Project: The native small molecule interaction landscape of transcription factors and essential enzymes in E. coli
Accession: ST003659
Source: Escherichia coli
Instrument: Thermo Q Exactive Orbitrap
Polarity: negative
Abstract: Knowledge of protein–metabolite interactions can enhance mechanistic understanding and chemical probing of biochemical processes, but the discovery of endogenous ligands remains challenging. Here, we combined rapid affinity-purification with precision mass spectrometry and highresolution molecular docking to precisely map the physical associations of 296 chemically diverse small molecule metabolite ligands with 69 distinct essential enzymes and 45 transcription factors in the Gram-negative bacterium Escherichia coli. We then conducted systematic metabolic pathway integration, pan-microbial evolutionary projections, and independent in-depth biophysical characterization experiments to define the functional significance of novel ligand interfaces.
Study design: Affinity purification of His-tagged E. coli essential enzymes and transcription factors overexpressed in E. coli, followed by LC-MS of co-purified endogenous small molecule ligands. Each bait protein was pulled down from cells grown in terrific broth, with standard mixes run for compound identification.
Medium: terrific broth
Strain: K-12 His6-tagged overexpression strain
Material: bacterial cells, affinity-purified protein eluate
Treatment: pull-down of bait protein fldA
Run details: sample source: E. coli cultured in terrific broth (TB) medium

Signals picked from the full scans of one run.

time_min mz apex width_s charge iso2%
0.12 192.853 1.2e4 18 - -
0.19 267.160 9.3e3 14 - -
0.21 180.066 1.2e4 42 - -
0.27 492.809 1.1e4 6 - -
0.30 131.045 1.1e4 13 - -
0.30 193.071 1.0e4 14 - -
0.32 270.888 5.4e4 50 - -
0.32 352.857 1.4e4 35 - -
0.32 171.977 9.6e3 10 - -
0.34 311.223 1.2e4 27 - -
0.34 233.924 9.9e3 8 - -
0.36 205.086 1.2e4 42 - -
0.36 161.023 9.1e3 13 - -
0.38 275.880 1.3e4 27 - -
0.38 197.909 1.3e4 21 - -
0.38 223.864 1.2e4 18 - -
0.38 157.068 9.4e3 33 - -
0.40 169.015 1.4e4 14 - -
0.40 125.034 1.2e4 33 - -
0.40 290.893 1.1e4 21 - -
0.40 132.995 8.5e3 14 - -
0.42 144.029 1.1e4 12 - -
0.42 200.136 1.0e4 19 - -
0.42 147.044 1.0e4 32 - -
0.45 231.849 1.2e4 46 - -
0.45 438.793 9.9e3 6 - -
0.47 282.948 1.4e4 48 - -
0.47 269.103 9.0e3 17 - -
0.49 426.837 1.1e4 12 - -
0.49 270.252 1.0e4 10 - -
0.49 168.019 8.8e3 12 - -
0.51 309.170 1.2e4 23 - -
0.53 193.910 1.3e4 46 - -
0.53 248.973 1.2e4 15 - -
0.53 120.044 1.2e4 6 - -
0.55 208.934 1.3e4 27 - -
0.57 130.094 1.3e4 44 - -
0.57 239.201 1.2e4 44 - -
0.57 132.065 1.2e4 36 - -
0.57 297.170 1.0e4 21 - -
0.62 285.170 9.6e3 8 - -
0.62 254.900 9.4e3 12 - -
0.64 138.909 1.0e4 12 - -
0.64 151.951 8.7e3 6 - -
0.66 274.887 1.4e4 36 - -
0.66 170.118 1.2e4 12 - -
0.68 236.173 1.1e4 13 - -
0.68 129.036 1.1e4 27 - -
0.70 142.899 1.2e4 46 - -
0.70 214.152 1.1e4 23 - -
0.70 134.060 1.1e4 35 - -
0.70 405.285 1.0e4 22 - -
0.70 267.160 9.4e3 21 - -
0.70 270.904 9.2e3 13 - -
0.72 275.880 1.2e4 12 - -
0.72 197.909 1.1e4 12 - -
0.72 226.181 1.1e4 17 - -
0.75 225.076 1.2e4 26 - -
0.75 171.897 1.1e4 22 - -
0.75 119.052 1.1e4 13 - -
0.75 119.049 1.0e4 35 - -
0.75 131.045 9.9e3 8 - -
0.77 123.055 1.5e4 33 - -
0.77 284.867 1.4e4 39 - -
0.77 107.049 9.9e3 14 - -
0.79 194.833 1.3e4 44 - -
0.79 156.074 1.0e4 30 - -
0.83 146.992 1.8e4 22 - -
0.83 116.894 1.6e4 46 - -
0.83 290.893 1.4e4 21 - -
0.83 148.039 1.1e4 22 - -
0.83 233.924 9.9e3 6 - -
0.85 217.853 1.5e4 41 - -
0.94 158.020 1.1e5 5 - -
0.94 240.947 1.1e5 8 - -
0.94 169.833 1.1e5 5 - -
0.94 200.055 1.0e5 6 - -
0.94 259.082 1.0e5 7 - -
0.94 309.119 1.0e5 5 - -
0.94 249.061 9.0e4 5 - -
0.94 341.145 8.8e4 5 - -
0.94 193.815 8.6e4 5 - -
0.94 242.066 8.4e4 6 - -
0.94 307.140 8.1e4 6 - -
0.94 210.040 7.8e4 5 - -
0.94 202.071 7.8e4 7 - -
0.94 181.013 7.6e4 6 - -
0.94 261.061 7.4e4 5 - -
0.94 251.077 7.4e4 5 - -
0.94 227.055 7.3e4 6 - -
0.94 118.997 7.3e4 4 - -
0.94 138.055 7.0e4 7 - -
0.94 263.113 6.9e4 7 - -
0.94 265.092 6.8e4 5 - -
0.94 289.093 6.7e4 5 - -
0.94 151.006 6.5e4 9 - -
0.94 245.030 6.4e4 5 - -
0.94 247.045 5.8e4 6 - -
0.94 257.066 5.7e4 5 - -
0.94 105.018 5.4e4 5 - -
0.94 124.990 5.1e4 5 - -
0.94 172.060 5.1e4 6 - -
0.94 137.939 4.7e4 5 - -
0.94 225.040 4.4e4 5 - -
0.94 204.087 3.7e4 6 - -
0.95 293.124 1.1e5 7 - -
0.95 313.150 1.1e5 8 - -
0.95 247.082 1.1e5 7 - -
0.95 244.119 1.0e5 6 - -
0.95 323.134 1.0e5 6 - -
0.95 229.071 1.0e5 7 - -
0.95 169.050 1.0e5 10 - -
0.95 114.018 9.7e4 10 - -
0.95 353.145 9.4e4 5 - -
0.95 269.078 9.2e4 6 - -
0.95 166.050 8.8e4 7 - -
0.95 228.087 8.8e4 7 - -
0.95 325.150 8.1e4 6 - -
0.95 355.161 7.8e4 5 - -
0.95 275.077 7.5e4 5 - -
0.95 241.997 7.5e4 6 - -
0.95 140.070 7.1e4 7 - -
0.95 303.108 7.1e4 5 - -
0.95 158.045 6.9e4 7 - -
0.95 295.818 6.6e4 6 - -
0.95 154.013 6.4e4 6 - -
0.95 183.029 6.3e4 7 - -
0.95 277.093 6.2e4 5 - -
0.95 174.076 5.7e4 6 - -
0.95 301.093 5.2e4 5 - -
0.95 128.009 4.8e4 5 - -
0.97 217.107 1.1e5 11 - -
0.97 111.007 1.1e5 11 - -
0.97 204.062 1.1e5 6 - -
0.97 124.003 1.1e5 6 - -
0.97 199.060 1.1e5 8 - -
0.97 167.034 1.0e5 7 - -
0.97 369.176 1.0e5 7 - -
0.97 243.087 9.7e4 8 - -
0.97 261.098 9.2e4 7 - -
0.97 170.118 8.8e4 5 - -
0.97 278.995 8.5e4 6 - -
0.97 283.059 8.4e4 5 - -
0.97 134.046 8.3e4 8 - -
0.97 188.092 7.9e4 6 - -
0.97 337.150 7.4e4 5 - -
0.97 305.124 7.3e4 6 - -
0.97 247.118 7.2e4 6 - -
0.97 154.050 6.3e4 8 - -
0.97 287.077 6.0e4 6 - -
0.99 115.919 1.1e5 8 - -
0.99 257.103 1.0e5 7 - -
0.99 273.098 1.0e5 8 - -
0.99 194.045 9.9e4 8 - -
0.99 196.097 9.9e4 7 - -
0.99 165.055 9.8e4 9 - -
0.99 210.076 9.5e4 6 - -
0.99 229.107 9.4e4 7 - -
0.99 139.002 8.7e4 7 - -
0.99 209.045 8.0e4 6 - -
0.99 215.128 7.6e4 7 - -
0.99 287.113 7.6e4 7 - -
0.99 317.124 6.6e4 7 - -
0.99 180.066 6.4e4 5 - -
1.01 271.118 9.3e4 13 - -
1.01 239.128 7.1e4 8 - -
1.03 542.808 1.1e5 22 - -
1.03 159.102 9.8e4 9 - -
1.05 146.986 1.1e5 9 - -
1.05 207.138 9.6e4 9 - -
1.07 735.754 1.0e5 5 - -
1.09 105.036 1.1e5 7 - -
1.09 1141.644 1.1e5 7 - -
1.09 337.921 1.1e5 8 - -
1.09 161.117 1.1e5 16 - -
1.09 124.982 1.1e5 5 - -
1.09 547.870 9.7e4 7 - -
1.09 295.946 9.6e4 6 - -
1.09 840.754 8.7e4 9 - -
1.11 136.982 1.1e5 8 - -
1.11 1082.657 1.0e5 7 - -
1.11 1090.135 9.3e4 5 - -
1.11 1160.626 8.8e4 11 - -
1.11 577.801 8.3e4 14 - -
1.13 1085.630 1.1e5 7 - -
1.13 803.069 1.1e5 8 - -
1.13 444.894 1.0e5 13 - -
1.13 1222.599 1.0e5 6 - -
1.13 164.977 9.4e4 16 - -
1.15 931.022 1.1e5 6 - -
1.15 1004.169 1.1e5 7 2 -
1.15 203.986 1.0e5 19 - -
1.15 376.884 9.4e4 14 - -
1.15 388.887 9.2e4 6 - -
1.15 536.842 9.0e4 14 - -
1.15 269.958 8.6e4 15 - -
1.17 575.802 1.1e5 9 - -
1.17 309.950 1.0e5 13 - -
1.21 295.405 9.9e4 11 - -
1.21 137.891 8.4e4 15 - -
